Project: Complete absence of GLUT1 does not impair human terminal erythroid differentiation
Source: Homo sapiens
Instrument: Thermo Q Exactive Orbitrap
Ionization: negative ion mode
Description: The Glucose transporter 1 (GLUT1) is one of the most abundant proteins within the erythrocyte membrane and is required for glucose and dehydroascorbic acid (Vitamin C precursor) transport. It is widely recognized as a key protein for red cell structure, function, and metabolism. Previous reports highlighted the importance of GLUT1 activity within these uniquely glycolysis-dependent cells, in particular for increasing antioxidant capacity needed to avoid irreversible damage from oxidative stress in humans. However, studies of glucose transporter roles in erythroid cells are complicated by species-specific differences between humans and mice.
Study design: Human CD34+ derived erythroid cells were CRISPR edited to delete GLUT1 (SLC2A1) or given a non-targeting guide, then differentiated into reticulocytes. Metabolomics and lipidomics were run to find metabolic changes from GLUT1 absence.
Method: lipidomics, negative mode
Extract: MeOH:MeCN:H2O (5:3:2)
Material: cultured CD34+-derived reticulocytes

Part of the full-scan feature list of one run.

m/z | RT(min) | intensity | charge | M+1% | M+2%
744.141 | 4.46 | 1.4e4 | - | - | -
301.145 | 4.47 | 7.6e4 | - | - | -
477.214 | 4.47 | 6.7e4 | - | - | -
217.108 | 4.47 | 3.1e4 | - | - | -
299.187 | 4.47 | 3.0e4 | - | - | -
257.176 | 4.47 | 2.7e4 | - | - | -
313.130 | 4.47 | 2.6e4 | - | - | -
389.182 | 4.47 | 2.5e4 | - | - | -
387.167 | 4.47 | 2.1e4 | - | - | -
340.203 | 4.47 | 2.0e4 | - | - | -
649.010 | 4.47 | 1.9e4 | - | - | -
615.298 | 4.47 | 1.8e4 | - | - | -
209.959 | 4.47 | 1.7e4 | - | - | -
161.045 | 4.47 | 1.6e4 | - | - | -
401.073 | 4.47 | 1.4e4 | - | - | -
526.253 | 4.47 | 1.0e5 | - | - | -
257.140 | 4.47 | 4.5e4 | - | - | -
239.096 | 4.47 | 4.3e4 | - | - | -
162.939 | 4.47 | 3.5e4 | - | - | -
285.207 | 4.47 | 3.4e4 | - | - | -
207.139 | 4.47 | 3.0e4 | - | - | -
761.391 | 4.47 | 2.3e4 | - | - | -
264.950 | 4.47 | 1.8e4 | - | - | -
170.910 | 4.47 | 1.6e4 | - | - | -
381.374 | 4.47 | 1.6e4 | - | - | -
534.135 | 4.47 | 1.4e4 | - | - | -
288.031 | 4.48 | 1.5e5 | - | - | -
265.947 | 4.48 | 5.9e4 | - | - | -
438.177 | 4.48 | 5.5e4 | - | - | -
418.196 | 4.48 | 3.9e4 | - | - | -
299.044 | 4.48 | 1.7e4 | - | - | -
303.145 | 4.48 | 1.7e4 | - | - | -
234.158 | 4.48 | 1.5e4 | - | - | -
1160.168 | 4.48 | 1.4e4 | - | - | -
489.250 | 4.49 | 5.6e4 | - | - | -
179.074 | 4.49 | 1.9e4 | - | - | -
369.192 | 4.49 | 1.8e4 | - | - | -
447.135 | 4.49 | 3.7e4 | - | - | -
383.281 | 4.49 | 1.8e4 | - | - | -
459.260 | 4.49 | 1.6e4 | - | - | -
457.209 | 4.49 | 1.5e4 | - | - | -
352.124 | 4.49 | 1.4e4 | - | - | -
457.245 | 4.49 | 1.3e4 | - | - | -
269.140 | 4.50 | 2.3e4 | - | - | -
297.153 | 4.51 | 5.8e4 | - | - | -
362.045 | 4.51 | 2.4e4 | - | - | -
399.203 | 4.51 | 1.8e4 | - | - | -
443.229 | 4.51 | 1.5e4 | - | - | -
285.098 | 4.51 | 1.5e4 | - | - | -
453.169 | 4.52 | 8.3e4 | - | - | -
243.894 | 4.52 | 3.1e4 | - | - | -
327.145 | 4.52 | 2.4e4 | - | - | -
357.156 | 4.52 | 2.2e4 | - | - | -
401.182 | 4.52 | 2.1e4 | - | - | -
810.531 | 4.52 | 1.8e4 | - | - | -
495.215 | 4.52 | 1.7e4 | - | - | -
445.208 | 4.52 | 1.6e4 | - | - | -
691.565 | 4.52 | 1.5e4 | - | - | -
433.208 | 4.52 | 1.4e4 | - | - | -
417.192 | 4.53 | 1.3e5 | - | - | -
145.864 | 4.53 | 4.1e4 | - | - | -
286.000 | 4.53 | 3.5e4 | - | - | -
215.165 | 4.53 | 2.4e4 | - | - | -
317.125 | 4.53 | 2.1e4 | - | - | -
490.253 | 4.53 | 1.9e4 | - | - | -
337.023 | 4.53 | 1.7e4 | - | - | -
485.004 | 4.53 | 2.6e4 | - | - | -
267.124 | 4.53 | 2.1e4 | - | - | -
325.311 | 4.53 | 1.8e4 | - | - | -
297.171 | 4.53 | 1.5e4 | - | - | -
397.333 | 4.54 | 2.4e4 | - | - | -
413.219 | 4.54 | 1.7e4 | - | - | -
223.984 | 4.54 | 1.7e4 | - | - | -
311.169 | 4.55 | 1.5e5 | - | - | -
391.286 | 4.55 | 4.1e4 | - | - | -
375.167 | 4.55 | 1.8e4 | - | - | -
191.107 | 4.55 | 1.3e4 | - | - | -
355.177 | 4.56 | 1.9e4 | - | - | -
423.385 | 4.56 | 1.9e4 | - | - | -
241.973 | 4.56 | 1.8e4 | - | - | -
183.930 | 4.56 | 1.6e4 | - | - | -
701.334 | 4.57 | 2.9e4 | - | - | -
245.139 | 4.57 | 2.3e4 | - | - | -
385.187 | 4.57 | 2.1e4 | - | - | -
130.995 | 4.57 | 1.6e4 | - | - | -
213.963 | 4.57 | 1.6e4 | - | - | -
398.116 | 4.57 | 1.4e4 | - | - | -
243.894 | 4.58 | 2.6e4 | - | - | -
415.198 | 4.58 | 2.5e4 | - | - | -
271.155 | 4.58 | 2.2e4 | - | - | -
299.223 | 4.58 | 1.9e4 | - | - | -
786.674 | 4.58 | 1.6e4 | - | - | -
719.344 | 4.58 | 2.9e4 | - | - | -
403.198 | 4.58 | 2.5e4 | - | - | -
269.176 | 4.58 | 1.9e4 | - | - | -
250.815 | 4.58 | 1.4e4 | - | - | -
375.202 | 4.59 | 1.8e4 | - | - | -
139.075 | 4.59 | 1.5e4 | - | - | -
317.059 | 4.59 | 1.3e4 | - | - | -
259.155 | 4.60 | 2.9e4 | - | - | -
429.056 | 4.60 | 1.6e4 | - | - | -
357.229 | 4.60 | 1.4e4 | - | - | -
1028.158 | 4.60 | 1.4e4 | - | - | -
172.097 | 4.60 | 1.4e4 | - | - | -
253.181 | 4.61 | 1.5e4 | - | - | -
329.197 | 4.61 | 1.4e4 | - | - | -
375.182 | 4.61 | 8.4e4 | 1 | 25 | -
371.208 | 4.61 | 2.4e4 | - | - | -
401.182 | 4.61 | 1.8e4 | - | - | -
291.161 | 4.61 | 1.5e4 | - | - | -
302.148 | 4.61 | 1.5e4 | - | - | -
297.171 | 4.61 | 1.3e4 | - | - | -
259.119 | 4.62 | 3.7e4 | - | - | -
331.177 | 4.62 | 2.7e4 | - | - | -
649.010 | 4.62 | 1.8e4 | - | - | -
478.253 | 4.63 | 1.1e5 | 1 | 20 | -
229.108 | 4.63 | 3.9e4 | - | - | -
478.217 | 4.63 | 2.2e4 | - | - | -
289.032 | 4.63 | 2.0e4 | - | - | -
234.158 | 4.63 | 1.6e4 | - | - | -
173.831 | 4.63 | 1.5e4 | - | - | -
155.107 | 4.63 | 1.3e4 | - | - | -
437.208 | 4.64 | 6.3e4 | - | - | -
331.140 | 4.64 | 2.9e4 | - | - | -
308.007 | 4.64 | 2.2e4 | - | - | -
421.187 | 4.64 | 2.2e4 | - | - | -
459.224 | 4.64 | 1.8e4 | - | - | -
303.145 | 4.64 | 1.7e4 | - | - | -
373.315 | 4.64 | 1.6e4 | - | - | -
201.149 | 4.64 | 1.5e4 | - | - | -
253.108 | 4.64 | 1.4e4 | - | - | -
399.239 | 4.64 | 1.4e4 | - | - | -
445.209 | 4.64 | 1.6e4 | - | - | -
207.070 | 4.64 | 1.5e4 | - | - | -
145.864 | 4.65 | 4.0e4 | - | - | -
341.161 | 4.65 | 1.9e4 | - | - | -
227.973 | 4.65 | 1.5e4 | - | - | -
642.575 | 4.65 | 1.5e4 | - | - | -
229.181 | 4.65 | 1.4e4 | - | - | -
315.181 | 4.66 | 3.2e4 | - | - | -
341.197 | 4.66 | 2.1e4 | - | - | -
317.161 | 4.67 | 3.9e4 | - | - | -
335.026 | 4.67 | 2.5e4 | - | - | -
327.181 | 4.67 | 2.2e4 | - | - | -
1160.169 | 4.67 | 1.6e4 | - | - | -
383.281 | 4.67 | 1.4e4 | - | - | -
313.239 | 4.67 | 2.5e4 | - | - | -
320.997 | 4.67 | 2.2e4 | - | - | -
1158.172 | 4.67 | 2.2e4 | - | - | -
269.103 | 4.67 | 1.7e4 | - | - | -
375.202 | 4.67 | 1.5e4 | - | - | -
317.197 | 4.67 | 1.5e4 | - | - | -
481.302 | 4.67 | 1.3e4 | - | - | -
215.129 | 4.68 | 3.1e4 | - | - | -
403.000 | 4.68 | 3.0e4 | - | - | -
280.024 | 4.68 | 2.7e4 | - | - | -
567.007 | 4.68 | 2.5e4 | - | - | -
551.033 | 4.68 | 2.4e4 | - | - | -
255.088 | 4.68 | 2.2e4 | - | - | -
876.146 | 4.68 | 1.8e4 | - | - | -
413.219 | 4.68 | 1.7e4 | - | - | -
199.901 | 4.68 | 1.5e4 | - | - | -
287.186 | 4.68 | 1.5e4 | - | - | -
329.124 | 4.68 | 1.3e4 | - | - | -
195.102 | 4.68 | 1.3e4 | - | - | -
347.171 | 4.69 | 1.6e4 | - | - | -
357.229 | 4.69 | 1.5e4 | - | - | -
287.150 | 4.70 | 2.5e4 | - | - | -
325.166 | 4.70 | 1.5e4 | - | - | -
374.054 | 4.70 | 3.8e4 | - | - | -
218.922 | 4.70 | 3.7e4 | - | - | -
231.124 | 4.70 | 2.1e4 | - | - | -
184.927 | 4.72 | 8.3e4 | - | - | -
257.947 | 4.72 | 3.7e4 | - | - | -
214.903 | 4.72 | 3.5e4 | - | - | -
221.971 | 4.72 | 2.9e4 | - | - | -
273.098 | 4.72 | 2.9e4 | - | - | -
194.853 | 4.72 | 2.3e4 | - | - | -
249.817 | 4.72 | 1.8e4 | - | - | -
261.098 | 4.72 | 1.6e4 | - | - | -
229.072 | 4.72 | 1.6e4 | - | - | -
211.929 | 4.72 | 1.5e5 | - | - | -
242.966 | 4.72 | 1.4e5 | 1 | 15 | 69
219.977 | 4.72 | 1.3e5 | - | - | -
193.853 | 4.72 | 1.0e5 | - | - | -
220.873 | 4.72 | 7.7e4 | - | - | -
195.933 | 4.72 | 6.9e4 | - | - | -
194.955 | 4.72 | 5.7e4 | - | - | -
213.926 | 4.72 | 5.1e4 | - | - | -
231.943 | 4.72 | 4.9e4 | - | - | -
222.952 | 4.72 | 4.8e4 | - | - | -
213.905 | 4.72 | 4.6e4 | - | - | -
155.910 | 4.72 | 4.2e4 | - | - | -
145.865 | 4.72 | 4.0e4 | - | - | -
188.883 | 4.72 | 3.4e4 | - | - | -
197.930 | 4.72 | 2.7e4 | - | - | -
377.086 | 4.72 | 2.7e4 | - | - | -
392.965 | 4.72 | 2.6e4 | - | - | -
195.851 | 4.72 | 2.1e4 | - | - | -
127.872 | 4.72 | 1.9e4 | - | - | -
220.920 | 4.72 | 1.8e4 | - | - | -
152.936 | 4.72 | 1.8e4 | - | - | -
176.960 | 4.72 | 1.6e4 | - | - | -
393.962 | 4.72 | 1.5e4 | - | - | -
181.952 | 4.72 | 1.3e4 | - | - | -
190.859 | 4.73 | 1.5e5 | - | - | -
174.828 | 4.73 | 1.2e5 | - | - | -
192.856 | 4.73 | 1.1e5 | - | - | -
238.969 | 4.73 | 9.6e4 | - | - | -
212.927 | 4.73 | 9.1e4 | - | - | -
144.865 | 4.73 | 8.1e4 | - | - | -
176.980 | 4.73 | 7.2e4 | - | - | -
217.878 | 4.73 | 6.0e4 | - | - | -
146.862 | 4.73 | 5.5e4 | - | - | -
186.886 | 4.73 | 5.1e4 | - | - | -
204.000 | 4.73 | 5.1e4 | - | - | -
204.924 | 4.73 | 4.8e4 | - | - | -
220.996 | 4.73 | 4.3e4 | - | - | -
176.825 | 4.73 | 4.2e4 | - | - | -
434.219 | 4.73 | 3.7e4 | - | - | -
249.892 | 4.73 | 3.4e4 | - | - | -
177.905 | 4.73 | 3.3e4 | - | - | -
214.924 | 4.73 | 3.1e4 | - | - | -
190.985 | 4.73 | 3.1e4 | - | - | -
179.955 | 4.73 | 3.1e4 | - | - | -
178.978 | 4.73 | 3.0e4 | - | - | -
295.820 | 4.73 | 2.8e4 | - | - | -
239.946 | 4.73 | 2.7e4 | - | - | -
202.987 | 4.73 | 2.6e4 | - | - | -
132.867 | 4.73 | 2.4e4 | - | - | -
215.902 | 4.73 | 2.3e4 | - | - | -
219.875 | 4.73 | 2.2e4 | - | - | -
293.933 | 4.73 | 1.9e4 | - | - | -
347.861 | 4.73 | 1.9e4 | - | - | -
359.015 | 4.73 | 1.7e4 | - | - | -
206.921 | 4.73 | 1.7e4 | - | - | -
134.864 | 4.73 | 1.6e4 | - | - | -
169.833 | 4.73 | 1.2e4 | - | - | -
197.852 | 4.74 | 9.1e4 | - | - | -
195.855 | 4.74 | 8.0e4 | - | - | -
237.950 | 4.74 | 7.0e4 | - | - | -
236.992 | 4.74 | 6.0e4 | - | - | -
244.897 | 4.74 | 5.8e4 | - | - | -
271.941 | 4.74 | 4.9e4 | - | - | -
199.849 | 4.74 | 4.0e4 | - | - | -
258.901 | 4.74 | 3.6e4 | - | - | -
211.919 | 4.74 | 2.7e4 | - | - | -
337.237 | 4.74 | 2.6e4 | - | - | -
171.884 | 4.74 | 2.5e4 | - | - | -
322.839 | 4.74 | 2.5e4 | - | - | -
301.981 | 4.74 | 2.3e4 | - | - | -
320.842 | 4.74 | 2.2e4 | - | - | -
174.954 | 4.74 | 2.2e4 | - | - | -
179.902 | 4.74 | 2.0e4 | - | - | -
293.823 | 4.74 | 2.0e4 | - | - | -
274.962 | 4.74 | 2.0e4 | - | - | -
356.965 | 4.74 | 1.9e4 | - | - | -
157.035 | 4.74 | 1.8e4 | - | - | -
375.936 | 4.74 | 1.7e4 | - | - | -
175.962 | 4.74 | 1.6e4 | - | - | -
187.874 | 4.74 | 1.3e4 | - | - | -
299.007 | 4.75 | 1.2e5 | - | - | -
283.029 | 4.75 | 7.6e4 | - | - | -
317.977 | 4.75 | 7.2e4 | - | - | -
381.010 | 4.75 | 5.2e4 | - | - | -
341.109 | 4.75 | 5.2e4 | - | - | -
180.923 | 4.75 | 4.0e4 | - | - | -
365.032 | 4.75 | 3.1e4 | - | - | -
319.954 | 4.75 | 3.0e4 | - | - | -
182.921 | 4.75 | 2.5e4 | - | - | -
374.938 | 4.75 | 2.2e4 | - | - | -
292.935 | 4.75 | 2.2e4 | - | - | -
674.184 | 4.75 | 1.9e4 | - | - | -
316.979 | 4.75 | 1.3e5 | - | - | -
398.982 | 4.75 | 9.4e4 | - | - | -
168.002 | 4.75 | 5.3e4 | - | - | -
362.982 | 4.75 | 5.2e4 | - | - | -
185.911 | 4.75 | 5.0e4 | - | - | -
280.979 | 4.75 | 4.7e4 | - | - | -
469.030 | 4.75 | 4.6e4 | - | - | -
318.974 | 4.75 | 4.4e4 | - | - | -
480.986 | 4.75 | 4.2e4 | - | - | -
225.994 | 4.75 | 3.7e4 | - | - | -
390.001 | 4.75 | 3.4e4 | - | - | -
399.980 | 4.75 | 3.2e4 | - | - | -
240.978 | 4.75 | 3.0e4 | - | - | -
172.957 | 4.75 | 2.7e4 | - | - | -
198.975 | 4.75 | 2.4e4 | - | - | -
160.978 | 4.75 | 2.3e4 | - | - | -
481.984 | 4.75 | 2.3e4 | - | - | -
444.985 | 4.75 | 2.2e4 | - | - | -
482.981 | 4.75 | 2.1e4 | - | - | -
282.976 | 4.75 | 1.7e4 | - | - | -
472.004 | 4.75 | 1.4e4 | - | - | -
387.027 | 4.76 | 1.6e5 | 1 | 11 | -
181.937 | 4.76 | 5.5e4 | - | - | -
282.949 | 4.76 | 5.4e4 | - | - | -
305.060 | 4.76 | 4.7e4 | - | - | -
345.016 | 4.76 | 4.0e4 | - | - | -
400.977 | 4.76 | 3.2e4 | - | - | -
288.898 | 4.76 | 3.1e4 | - | - | -
261.879 | 4.76 | 2.9e4 | - | - | -
307.998 | 4.76 | 2.8e4 | - | - | -
320.972 | 4.76 | 2.7e4 | - | - | -
154.946 | 4.76 | 2.7e4 | - | - | -
144.027 | 4.76 | 2.6e4 | - | - | -
285.923 | 4.76 | 2.4e4 | - | - | -
171.027 | 4.76 | 2.1e4 | - | - | -
263.013 | 4.76 | 2.0e4 | - | - | -
427.019 | 4.76 | 2.0e4 | - | - | -
364.952 | 4.76 | 2.0e4 | - | - | -
244.953 | 4.76 | 1.9e4 | - | - | -
181.009 | 4.76 | 1.9e4 | - | - | -
196.994 | 4.76 | 1.9e4 | - | - | -
511.018 | 4.76 | 1.8e4 | - | - | -
174.001 | 4.76 | 1.5e4 | - | - | -
160.973 | 4.77 | 5.7e4 | - | - | -
174.933 | 4.77 | 3.0e4 | - | - | -
236.916 | 4.77 | 2.7e4 | - | - | -
142.943 | 4.77 | 1.8e4 | - | - | -
818.592 | 4.77 | 1.6e4 | - | - | -
201.892 | 4.77 | 3.5e4 | - | - | -
183.004 | 4.77 | 3.4e4 | - | - | -
176.949 | 4.77 | 2.9e4 | - | - | -
156.942 | 4.77 | 2.2e4 | - | - | -
354.852 | 4.77 | 2.1e4 | - | - | -
161.099 | 4.77 | 1.6e4 | - | - | -
283.119 | 4.77 | 9.4e3 | - | - | -
156.980 | 4.78 | 9.4e4 | - | - | -
199.897 | 4.78 | 6.3e4 | - | - | -
274.879 | 4.78 | 5.8e4 | - | - | -
277.875 | 4.78 | 5.5e4 | - | - | -
278.871 | 4.78 | 3.3e4 | - | - | -
387.956 | 4.78 | 1.7e4 | - | - | -
840.576 | 4.78 | 1.6e4 | - | - | -
1366.144 | 4.78 | 1.5e4 | - | - | -
272.884 | 4.78 | 1.4e4 | - | - | -
303.109 | 4.78 | 1.3e4 | - | - | -
158.968 | 4.78 | 1.2e4 | - | - | -
158.969 | 4.78 | 1.2e4 | - | - | -
196.901 | 4.79 | 1.3e5 | - | - | -
226.994 | 4.79 | 4.8e4 | - | - | -
197.901 | 4.79 | 2.2e4 | - | - | -
482.255 | 4.79 | 1.7e4 | - | - | -
217.071 | 4.79 | 1.3e4 | - | - | -
277.145 | 4.79 | 1.1e4 | - | - | -
429.213 | 4.79 | 9.9e3 | - | - | -
231.087 | 4.79 | 1.1e5 | 1 | 10 | -
263.072 | 4.79 | 2.3e4 | - | - | -
263.035 | 4.79 | 2.2e4 | - | - | -
247.082 | 4.79 | 2.2e4 | - | - | -
275.114 | 4.79 | 1.6e4 | - | - | -
329.021 | 4.79 | 1.6e4 | - | - | -
260.166 | 4.79 | 1.3e4 | - | - | -
411.024 | 4.79 | 1.2e4 | - | - | -
301.202 | 4.79 | 1.2e4 | - | - | -
255.245 | 4.79 | 1.1e4 | - | - | -
313.129 | 4.79 | 1.0e4 | - | - | -
233.103 | 4.79 | 9.2e3 | - | - | -
380.258 | 4.80 | 4.7e4 | 1 | 22 | -
159.065 | 4.80 | 3.9e4 | - | - | -
201.076 | 4.80 | 3.4e4 | - | - | -
213.077 | 4.80 | 3.0e4 | - | - | -
131.034 | 4.80 | 2.7e4 | - | - | -
221.061 | 4.80 | 2.1e4 | - | - | -
139.022 | 4.80 | 1.3e4 | - | - | -
838.561 | 4.80 | 1.3e4 | - | - | -
245.067 | 4.80 | 1.1e4 | - | - | -
834.530 | 4.80 | 1.1e4 | - | - | -
185.045 | 4.80 | 1.1e4 | - | - | -
273.171 | 4.80 | 9.8e3 | - | - | -
289.093 | 4.80 | 9.8e3 | - | - | -
137.023 | 4.80 | 7.7e3 | - | - | -
145.050 | 4.81 | 3.0e4 | - | - | -
836.545 | 4.81 | 2.1e4 | 1 | 50 | -
203.056 | 4.81 | 1.9e4 | - | - | -
331.959 | 4.81 | 1.9e4 | - | - | -
182.950 | 4.81 | 1.2e4 | - | - | -
222.841 | 4.81 | 1.0e4 | - | - | -
175.060 | 4.81 | 1.0e4 | - | - | -
255.160 | 4.81 | 9.5e3 | - | - | -
221.024 | 4.81 | 1.0e5 | - | - | -
328.985 | 4.81 | 3.6e4 | - | - | -
376.226 | 4.81 | 3.3e4 | - | - | -
410.987 | 4.81 | 2.2e4 | - | - | -
303.233 | 4.81 | 2.1e4 | - | - | -
217.901 | 4.81 | 1.7e4 | - | - | -
189.076 | 4.81 | 1.3e4 | - | - | -
215.056 | 4.81 | 1.2e4 | - | - | -
189.040 | 4.81 | 1.2e4 | - | - | -
810.530 | 4.82 | 8.1e4 | 1 | 54 | 18
246.981 | 4.82 | 4.0e4 | - | - | -
808.514 | 4.82 | 1.2e4 | - | - | -
352.856 | 4.82 | 1.1e4 | - | - | -
291.160 | 4.82 | 1.0e4 | - | - | -
249.956 | 4.82 | 1.0e4 | - | - | -
229.181 | 4.82 | 9.5e3 | - | - | -
166.022 | 4.82 | 9.1e3 | - | - | -
340.940 | 4.83 | 2.6e4 | - | - | -
247.018 | 4.83 | 1.9e4 | - | - | -
